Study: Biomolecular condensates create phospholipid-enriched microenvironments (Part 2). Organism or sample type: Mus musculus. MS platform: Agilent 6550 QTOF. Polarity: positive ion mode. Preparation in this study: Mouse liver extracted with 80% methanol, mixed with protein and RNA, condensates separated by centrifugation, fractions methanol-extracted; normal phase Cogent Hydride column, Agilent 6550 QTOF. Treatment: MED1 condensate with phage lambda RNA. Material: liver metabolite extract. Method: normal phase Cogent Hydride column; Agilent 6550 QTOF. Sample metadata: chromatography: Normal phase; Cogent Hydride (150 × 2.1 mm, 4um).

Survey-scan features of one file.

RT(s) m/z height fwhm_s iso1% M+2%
17 407.4 1.0e3 26 - -
17 169.2 8.0e2 6 - -
17 338.3 6.7e2 10 - -
18 413.4 7.6e2 13 - -
18 495.4 6.5e2 6 - -
19 185.2 6.4e3 10 - -
19 314.3 4.6e3 14 - -
19 181.1 3.0e3 17 - -
19 353.3 2.7e3 19 - -
19 367.3 2.6e3 18 - -
19 309.3 2.3e3 9 - -
19 253.2 2.3e3 6 - -
19 246.2 2.0e3 6 - -
19 225.1 1.9e3 15 - -
19 228.2 1.8e3 22 - -
19 431.3 1.2e3 18 - -
19 444.4 9.1e2 21 - -
19 486.4 8.4e2 10 - -
19 282.2 6.2e2 9 - -
20 384.3 3.5e3 10 - -
20 357.3 1.5e3 11 - -
20 335.3 1.5e3 12 - -
20 365.3 1.4e3 12 - -
20 326.3 1.3e3 16 - -
20 482.5 1.2e3 14 - -
20 154.1 1.1e3 11 - -
20 373.3 1.1e3 23 - -
20 173.1 1.1e3 8 - -
20 452.4 1.1e3 9 - -
20 170.1 1.0e3 5 - -
20 421.4 9.2e2 6 - -
20 415.3 8.5e2 15 - -
20 351.4 8.2e2 6 - -
20 210.1 6.3e2 8 - -
21 257.2 9.5e2 15 - -
21 93.1 8.9e2 17 - -
21 694.1 8.5e2 15 - -
22 371.3 2.8e3 4 - -
22 526.5 1.1e3 25 - -
22 259.2 9.5e2 13 - -
